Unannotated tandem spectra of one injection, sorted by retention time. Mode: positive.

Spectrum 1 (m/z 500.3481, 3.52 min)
x = [171.1121, 213.1236, 295.0410, 308.0531, 386.0256, 428.6768, 435.5227, 453.2440, 458.4907, 482.3241, 482.7108, 483.3401, 498.2744, 500.3439]
i = [14, 10, 11, 13, 11, 11, 12, 12, 10, 22, 10, 16, 11, 100]

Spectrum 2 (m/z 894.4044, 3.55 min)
x = [136.0768, 177.0534, 359.1003, 438.6613, 622.0324, 812.3651, 865.6723, 866.0428, 882.3964, 888.4009, 888.7422, 889.0523, 889.4094, 894.4032]
i = [28, 21, 19, 21, 23, 23, 21, 23, 20, 33, 29, 25, 25, 100]

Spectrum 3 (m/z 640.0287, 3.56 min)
x = [86.0949, 87.0523, 88.0384, 147.0432, 161.0644, 185.1649, 189.0552, 364.1935, 463.1997, 464.1931, 559.0217, 602.0238, 636.0300, 640.0248]
i = [71, 39, 56, 32, 37, 30, 100, 33, 42, 34, 30, 48, 35, 98]

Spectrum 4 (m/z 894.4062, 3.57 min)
x = [866.0433, 866.7093, 867.0520, 867.3840, 876.4039, 876.7244, 877.0631, 882.4039, 883.0648, 888.0392, 888.4022, 888.7355, 889.0717, 894.4022]
i = [15, 11, 9, 10, 9, 17, 8, 11, 10, 10, 10, 25, 16, 100]

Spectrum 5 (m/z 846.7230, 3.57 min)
x = [129.1007, 196.0406, 199.1873, 212.0631, 213.8583, 224.0630, 242.1958, 244.1674, 350.1228, 622.0225, 715.6718, 840.3712, 842.3931, 846.7225]
i = [27, 19, 13, 24, 14, 17, 17, 26, 13, 19, 14, 13, 26, 100]

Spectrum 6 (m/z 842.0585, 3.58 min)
x = [86.0956, 87.0536, 88.0386, 129.1020, 136.0754, 214.1204, 241.0918, 244.1683, 830.7195, 834.3741, 839.9293, 840.0532, 840.3889, 842.0605]
i = [3, 4, 4, 4, 6, 2, 2, 2, 1, 2, 1, 74, 100, 4]

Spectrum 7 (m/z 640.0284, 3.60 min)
x = [86.0963, 87.0559, 88.0373, 129.1013, 463.1997, 464.1910, 602.0278, 632.3541, 633.0515, 635.7674, 636.0176, 636.2796, 636.5240, 640.0308]
i = [4, 5, 7, 9, 13, 4, 7, 4, 4, 5, 5, 4, 6, 100]

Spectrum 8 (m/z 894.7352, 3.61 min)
x = [840.7211, 866.0516, 866.3831, 876.3875, 876.7319, 877.4135, 882.3854, 882.7259, 888.0632, 888.3991, 888.7432, 889.0807, 892.7578, 894.7363]
i = [18, 34, 25, 32, 29, 15, 22, 19, 16, 38, 23, 26, 19, 100]

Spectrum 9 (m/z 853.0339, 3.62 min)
x = [86.0926, 179.1219, 477.1996, 540.1672, 568.2607, 624.2179, 824.6129, 846.1907, 846.7133, 848.3659, 849.3988, 850.0623, 850.4066, 853.0356]
i = [19, 12, 15, 15, 13, 15, 13, 14, 21, 14, 15, 25, 24, 100]

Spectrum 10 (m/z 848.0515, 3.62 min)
x = [86.0960, 88.0402, 129.0998, 136.0739, 147.1142, 185.0704, 247.0909, 746.1301, 773.0731, 845.3763, 845.7195, 846.0571, 846.3888, 848.0535]
i = [7, 9, 8, 10, 5, 5, 6, 6, 6, 15, 14, 52, 100, 24]

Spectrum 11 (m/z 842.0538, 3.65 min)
x = [86.0956, 87.0554, 88.0389, 129.1017, 136.0753, 802.3643, 830.7173, 831.0519, 831.3922, 834.3863, 835.0538, 840.0527, 840.3879, 842.0543]
i = [4, 3, 4, 3, 3, 1, 1, 2, 1, 1, 1, 71, 100, 3]

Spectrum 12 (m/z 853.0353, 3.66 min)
x = [90.9783, 129.0916, 141.0493, 254.1586, 626.2581, 647.3389, 755.7853, 837.6417, 840.0479, 849.3994, 850.0820, 850.3967, 851.4039, 853.0333]
i = [20, 24, 28, 20, 21, 23, 21, 21, 21, 22, 47, 43, 46, 100]

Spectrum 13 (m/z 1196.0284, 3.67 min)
x = [129.1026, 182.0555, 236.0666, 241.1030, 341.1317, 356.0977, 585.2803, 1075.9512, 1117.9751, 1132.0035, 1132.4968, 1182.5139, 1183.5540, 1196.0247]
i = [21, 12, 9, 7, 10, 15, 10, 8, 10, 11, 9, 8, 10, 100]

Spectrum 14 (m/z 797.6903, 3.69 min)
x = [86.0950, 88.0397, 129.1024, 136.0763, 137.0827, 183.0610, 185.0365, 211.0536, 788.0288, 788.3676, 788.6996, 789.0232, 789.3566, 797.6891]
i = [15, 9, 100, 37, 5, 5, 6, 6, 15, 11, 11, 8, 6, 31]

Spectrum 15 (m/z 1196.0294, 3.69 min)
x = [129.1029, 184.0750, 236.1018, 241.0928, 300.0821, 341.1320, 585.2803, 613.2799, 991.7115, 1139.5139, 1139.9805, 1181.5419, 1183.0505, 1196.0300]
i = [31, 11, 7, 7, 7, 9, 15, 13, 7, 7, 8, 7, 8, 100]

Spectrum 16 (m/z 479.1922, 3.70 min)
x = [189.0533, 191.0824, 192.0628, 208.0570, 248.0997, 274.1043, 291.1442, 292.1463, 401.7978, 403.0389, 408.0732, 463.1982, 477.3133, 479.1856]
i = [56, 18, 10, 14, 10, 15, 100, 32, 10, 10, 10, 13, 9, 10]

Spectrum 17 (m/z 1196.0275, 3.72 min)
x = [129.1035, 242.0656, 257.0970, 327.2032, 418.1410, 469.1512, 696.3112, 895.3193, 984.3952, 1182.0195, 1183.0363, 1186.0851, 1187.0118, 1196.0305]
i = [16, 14, 9, 11, 12, 11, 14, 10, 10, 10, 12, 11, 11, 100]

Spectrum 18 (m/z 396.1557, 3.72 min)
x = [115.0553, 133.0634, 143.0495, 147.0425, 155.0508, 161.0621, 163.0895, 171.0448, 189.0553, 190.0591, 191.0625, 191.0814, 192.0689, 208.1094]
i = [6, 7, 2, 7, 3, 7, 3, 9, 100, 11, 4, 6, 7, 20]

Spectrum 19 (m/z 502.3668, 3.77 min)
x = [167.0417, 167.0731, 189.0405, 195.1148, 232.1145, 295.1068, 323.1222, 340.1120, 359.0301, 421.5119, 463.8335, 487.5305, 499.3046, 502.3616]
i = [7, 10, 8, 6, 8, 6, 6, 8, 7, 7, 8, 7, 8, 100]

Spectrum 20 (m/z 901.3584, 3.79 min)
x = [145.0309, 304.0801, 470.2664, 485.9485, 487.1782, 512.1843, 532.5161, 613.9106, 623.2026, 624.1299, 748.2106, 870.1057, 899.3604, 901.3651]
i = [7, 6, 6, 6, 12, 7, 6, 6, 8, 7, 6, 6, 7, 100]

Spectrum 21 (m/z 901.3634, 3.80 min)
x = [147.0435, 189.0810, 287.1313, 385.0864, 539.0520, 758.7666, 768.9059, 895.2626, 897.4475, 898.4724, 898.8544, 899.3422, 899.4182, 901.3662]
i = [7, 6, 6, 5, 7, 10, 6, 8, 6, 6, 6, 6, 12, 100]

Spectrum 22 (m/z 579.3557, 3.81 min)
x = [133.0862, 146.0957, 147.0421, 161.0631, 171.0428, 177.1134, 189.0546, 190.0508, 199.1309, 258.1238, 275.1503, 363.1880, 463.2011, 494.8173]
i = [18, 12, 11, 15, 13, 15, 100, 16, 22, 27, 46, 21, 35, 12]

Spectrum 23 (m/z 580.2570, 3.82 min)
x = [133.0850, 168.0820, 177.1181, 189.0558, 258.1234, 275.1513, 345.1690, 346.1742, 363.1866, 463.1998, 464.2003, 551.2336, 552.2418, 580.2590]
i = [21, 19, 21, 100, 24, 42, 25, 19, 22, 97, 52, 31, 18, 80]

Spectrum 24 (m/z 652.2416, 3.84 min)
x = [115.0517, 136.0762, 147.0457, 161.0582, 162.0643, 177.0590, 189.0531, 190.0562, 275.1450, 411.2133, 446.1686, 464.1913, 465.2074, 636.6810]
i = [9, 13, 12, 16, 19, 9, 100, 14, 19, 13, 10, 97, 23, 9]

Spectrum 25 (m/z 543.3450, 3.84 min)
x = [271.1114, 292.2275, 339.2766, 410.3372, 411.3578, 427.3668, 428.3259, 428.3710, 429.3549, 445.3819, 446.3833, 447.3813, 463.3924, 479.2814]
i = [4, 5, 4, 9, 5, 32, 5, 9, 6, 100, 44, 10, 18, 4]

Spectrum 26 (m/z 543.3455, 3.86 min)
x = [287.1370, 410.3506, 427.3685, 432.0238, 445.1201, 445.3809, 446.3890, 463.3457, 463.3892, 479.1385, 481.2521, 499.2626, 507.1808, 541.2870]
i = [9, 9, 18, 10, 10, 100, 50, 11, 15, 8, 10, 16, 8, 25]

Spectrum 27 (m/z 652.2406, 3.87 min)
x = [119.0479, 146.0822, 149.0723, 162.0561, 171.0441, 189.0548, 190.0595, 275.1530, 447.1700, 448.1631, 464.1955, 465.1948, 650.1835, 652.2431]
i = [5, 5, 5, 5, 5, 100, 9, 6, 12, 6, 46, 17, 5, 8]

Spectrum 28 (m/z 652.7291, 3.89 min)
x = [89.0575, 124.0840, 133.0848, 146.0945, 177.1150, 188.1056, 189.0522, 199.1295, 221.1395, 243.1514, 447.1617, 462.2493, 464.1949, 527.2049]
i = [30, 26, 34, 16, 40, 15, 100, 21, 32, 23, 21, 15, 69, 16]

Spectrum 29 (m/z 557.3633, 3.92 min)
x = [177.0807, 177.1281, 245.1267, 424.3630, 441.3781, 442.3875, 457.3108, 458.7588, 459.0022, 459.3916, 460.3563, 460.3961, 477.4110, 478.3991]
i = [4, 6, 4, 6, 15, 8, 5, 5, 4, 100, 7, 39, 20, 6]

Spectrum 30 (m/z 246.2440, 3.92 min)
x = [81.0638, 85.1022, 95.0842, 96.8839, 120.0737, 134.1063, 151.0290, 154.9935, 180.9817, 185.9245, 203.2233, 205.1915, 211.1381, 246.2460]
i = [8, 8, 6, 9, 6, 8, 14, 6, 6, 6, 10, 6, 11, 100]

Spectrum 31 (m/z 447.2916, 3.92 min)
x = [85.0655, 129.0595, 137.0452, 177.0492, 226.1086, 231.0648, 314.3662, 330.0895, 339.2036, 360.8389, 426.1529, 430.2267, 435.1610, 447.2933]
i = [7, 7, 10, 9, 6, 6, 6, 6, 6, 6, 6, 6, 6, 100]

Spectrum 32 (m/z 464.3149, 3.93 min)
x = [136.0845, 139.1136, 153.0419, 154.0980, 189.0495, 275.1598, 405.2706, 420.2899, 422.2918, 457.1610, 461.3742, 462.2758, 462.3874, 464.3108]
i = [15, 16, 11, 11, 18, 12, 19, 10, 9, 10, 28, 9, 10, 100]

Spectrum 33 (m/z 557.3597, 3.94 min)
x = [86.0954, 133.1035, 145.0210, 189.0647, 195.1776, 413.2875, 441.3802, 459.3981, 460.3971, 461.4179, 477.4089, 536.3185, 555.3041, 555.8187]
i = [18, 15, 15, 13, 12, 12, 14, 100, 51, 19, 30, 13, 25, 14]

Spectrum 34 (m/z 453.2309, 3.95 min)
x = [95.0867, 140.0671, 159.1204, 207.2047, 213.1643, 221.1549, 226.0934, 245.1496, 341.2389, 355.2623, 356.2664, 399.6962, 451.3391, 453.2262]
i = [10, 14, 18, 10, 16, 11, 9, 9, 9, 100, 52, 9, 9, 73]

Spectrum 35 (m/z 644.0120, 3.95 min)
x = [189.0478, 284.1184, 360.1701, 396.1630, 469.3666, 491.0992, 527.2101, 545.2094, 602.0189, 609.1572, 609.3652, 641.0012, 641.4944, 644.0167]
i = [11, 10, 13, 10, 13, 10, 13, 18, 12, 10, 12, 28, 11, 100]

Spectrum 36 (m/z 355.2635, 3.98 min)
x = [81.0693, 95.0865, 159.1236, 160.1115, 187.1455, 199.1478, 206.1498, 245.1686, 255.2116, 261.1924, 294.2392, 297.1655, 337.2550, 349.0564]
i = [80, 65, 60, 41, 42, 57, 40, 40, 46, 46, 45, 42, 100, 40]

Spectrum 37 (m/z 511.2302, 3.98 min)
x = [169.1023, 181.0941, 237.1609, 299.2453, 335.2447, 340.2082, 360.8951, 402.7396, 407.0953, 413.2159, 413.2683, 414.2723, 431.2760, 432.2928]
i = [9, 8, 10, 11, 10, 10, 8, 9, 8, 9, 100, 27, 28, 9]

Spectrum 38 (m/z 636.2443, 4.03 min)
x = [143.0499, 147.0400, 171.0502, 189.0542, 190.0603, 258.1317, 431.1704, 448.1971, 449.1978, 511.2574, 625.0926, 625.8356, 633.2615, 636.2509]
i = [12, 11, 7, 100, 20, 14, 9, 77, 13, 7, 8, 9, 8, 15]

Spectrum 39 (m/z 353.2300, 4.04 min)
x = [107.0853, 159.1160, 161.1355, 185.1314, 195.1704, 211.1395, 212.1444, 215.1836, 253.1304, 265.1277, 267.1888, 294.2417, 340.1906, 353.2318]
i = [3, 4, 3, 3, 2, 2, 3, 4, 2, 3, 3, 3, 3, 100]

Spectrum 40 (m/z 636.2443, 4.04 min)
x = [133.0643, 147.0379, 189.0563, 210.1177, 275.1573, 276.1648, 328.0707, 328.1747, 448.2012, 449.2013, 632.8743, 633.1124, 633.3488, 636.2408]
i = [17, 14, 100, 14, 19, 15, 15, 17, 77, 18, 22, 35, 27, 17]

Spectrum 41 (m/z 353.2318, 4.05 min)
x = [99.0441, 109.1000, 135.1159, 193.1365, 213.1637, 244.8789, 284.1095, 294.2485, 321.3147, 335.1583, 335.2216, 342.6661, 344.6760, 353.2300]
i = [5, 4, 4, 4, 5, 4, 4, 4, 4, 4, 5, 5, 4, 100]

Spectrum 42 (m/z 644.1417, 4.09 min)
x = [80.0537, 87.0447, 89.0587, 102.0684, 124.0809, 133.0856, 146.0948, 177.1119, 188.1059, 190.1183, 199.1304, 221.1399, 243.1564, 641.0056]
i = [47, 25, 82, 13, 24, 100, 23, 38, 13, 22, 16, 38, 15, 17]

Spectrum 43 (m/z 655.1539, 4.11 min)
x = [87.0429, 89.0593, 102.0670, 117.0912, 124.0801, 133.0848, 146.0914, 155.1005, 168.1080, 177.1128, 199.1257, 204.0873, 221.1367, 653.3217]
i = [11, 85, 16, 12, 33, 100, 17, 20, 33, 65, 29, 12, 34, 27]

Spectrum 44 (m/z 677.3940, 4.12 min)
x = [80.0547, 89.0592, 102.0685, 124.0794, 133.0850, 144.0774, 146.0935, 166.0915, 177.1113, 199.1287, 221.1399, 243.1541, 265.1657, 675.6185]
i = [24, 100, 32, 24, 85, 16, 17, 23, 60, 38, 35, 26, 21, 17]

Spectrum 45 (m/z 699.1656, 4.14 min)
x = [89.0585, 102.0667, 117.0929, 124.0797, 133.0869, 146.0962, 155.0983, 168.1087, 175.0960, 177.1140, 199.1268, 221.1392, 243.1521, 265.1648]
i = [100, 26, 19, 31, 89, 32, 21, 18, 20, 67, 28, 34, 31, 17]

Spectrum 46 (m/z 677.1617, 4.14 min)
x = [80.0520, 89.0584, 102.0645, 117.0876, 124.0804, 133.0868, 155.1030, 177.1138, 188.1022, 199.1200, 221.1403, 222.1439, 265.1665, 458.0330]
i = [20, 87, 25, 28, 41, 94, 35, 59, 24, 19, 100, 21, 24, 16]

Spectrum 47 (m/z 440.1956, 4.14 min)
x = [117.0319, 145.0295, 145.1028, 145.1344, 149.0601, 177.0546, 178.0560, 213.1666, 271.7612, 308.0625, 351.0860, 366.2881, 384.3076, 412.1321]
i = [9, 31, 8, 7, 15, 100, 23, 7, 7, 11, 9, 8, 11, 6]

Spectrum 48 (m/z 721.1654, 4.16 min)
x = [80.0539, 87.0444, 89.0587, 102.0679, 124.0782, 133.0845, 134.0882, 146.0936, 177.1127, 199.1274, 221.0967, 221.1392, 719.4175, 721.1588]
i = [16, 14, 72, 16, 23, 100, 11, 32, 61, 39, 11, 32, 11, 31]

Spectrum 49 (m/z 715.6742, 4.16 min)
x = [87.0423, 89.0588, 133.0862, 134.0899, 146.0926, 155.0976, 166.0880, 177.1134, 188.1048, 199.1266, 210.1175, 221.1362, 243.1508, 276.1609]
i = [30, 62, 100, 19, 33, 26, 27, 57, 27, 21, 17, 24, 16, 16]

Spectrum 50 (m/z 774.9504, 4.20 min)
x = [87.0422, 89.0592, 102.0667, 133.0861, 166.0890, 168.1087, 175.0944, 177.1121, 199.1276, 210.1170, 221.1389, 243.1507, 265.1599, 299.1400]
i = [19, 91, 25, 100, 17, 31, 19, 94, 31, 18, 47, 18, 24, 31]

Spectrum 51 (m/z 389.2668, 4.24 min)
x = [193.1228, 195.1354, 225.1629, 245.1525, 271.1717, 317.2265, 335.2363, 336.2390, 353.2480, 354.2538, 355.2553, 371.2585, 372.2610, 389.2690]
i = [9, 7, 6, 14, 14, 9, 36, 9, 100, 24, 6, 62, 15, 70]

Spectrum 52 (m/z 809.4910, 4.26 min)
x = [80.0554, 87.0438, 89.0568, 102.0666, 124.0803, 131.0722, 133.0847, 146.0934, 177.1110, 199.1263, 221.1390, 234.1488, 243.1486, 285.8412]
i = [16, 34, 33, 19, 27, 15, 100, 21, 60, 29, 43, 15, 24, 18]

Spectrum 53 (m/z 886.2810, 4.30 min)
x = [87.0431, 89.0598, 124.0789, 133.0850, 144.0783, 146.0941, 155.0982, 177.1129, 199.1233, 221.1384, 243.1518, 265.1655, 287.1799, 485.2913]
i = [18, 49, 17, 100, 15, 15, 21, 45, 15, 35, 30, 25, 21, 11]

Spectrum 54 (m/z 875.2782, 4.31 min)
x = [87.0421, 89.0592, 117.0901, 124.0794, 133.0850, 155.0995, 166.0916, 177.1126, 199.1276, 219.1247, 221.1373, 243.1512, 256.8365, 875.2662]
i = [24, 78, 23, 27, 100, 30, 23, 73, 26, 24, 76, 37, 21, 27]

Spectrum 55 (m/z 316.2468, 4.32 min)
x = [85.0268, 86.0310, 129.0798, 144.1016, 147.0440, 149.0547, 155.1453, 158.1187, 257.1741, 258.1770, 269.1520, 297.2611, 314.2700, 316.2469]
i = [29, 3, 1, 1, 2, 3, 2, 3, 13, 3, 2, 1, 4, 100]

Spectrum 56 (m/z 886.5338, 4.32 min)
x = [80.0508, 87.0405, 89.0560, 117.0915, 133.0846, 146.0958, 175.0976, 177.1102, 178.1122, 199.1265, 221.1387, 265.1681, 485.2975, 885.0109]
i = [16, 17, 34, 39, 100, 27, 18, 51, 24, 35, 43, 18, 16, 17]

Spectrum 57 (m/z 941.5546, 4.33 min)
x = [87.0432, 89.0580, 124.0803, 131.0684, 133.0829, 146.0930, 157.0866, 175.0962, 177.1109, 199.1245, 221.1365, 243.1489, 265.1639, 357.2737]
i = [14, 58, 17, 14, 100, 14, 23, 16, 60, 18, 23, 14, 12, 41]

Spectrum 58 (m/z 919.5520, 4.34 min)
x = [87.0420, 89.0580, 102.0671, 117.0898, 124.0811, 133.0854, 134.0911, 146.0905, 155.1022, 175.0948, 177.1120, 221.1362, 243.1438, 299.1383]
i = [19, 73, 37, 26, 21, 100, 21, 37, 34, 23, 41, 40, 22, 28]

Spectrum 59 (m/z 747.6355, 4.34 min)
x = [80.0532, 87.0431, 89.0586, 102.0662, 117.0886, 124.0799, 131.0690, 133.0842, 146.0933, 155.0972, 168.1041, 177.1103, 199.1244, 221.1376]
i = [13, 31, 100, 25, 16, 33, 13, 89, 29, 18, 16, 76, 27, 30]

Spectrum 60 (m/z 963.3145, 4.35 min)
x = [80.0525, 87.0424, 89.0577, 102.0669, 117.0900, 124.0826, 133.0844, 159.0989, 177.1116, 265.1645, 395.2498, 397.2645, 606.6001, 961.5641]
i = [24, 36, 100, 43, 19, 35, 76, 23, 31, 25, 21, 84, 21, 18]

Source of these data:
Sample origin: Homo sapiens
Instrument: impact
Preparation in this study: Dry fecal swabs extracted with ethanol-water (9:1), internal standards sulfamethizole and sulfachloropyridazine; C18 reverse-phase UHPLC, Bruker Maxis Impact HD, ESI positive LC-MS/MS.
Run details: method: C18 reverse phase, ESI positive, Maxis Impact HD; time: day 6; clinical group: healthy; material: feces; extract: ethanol-water (9:1)
Dataset: Malawi Legume Study
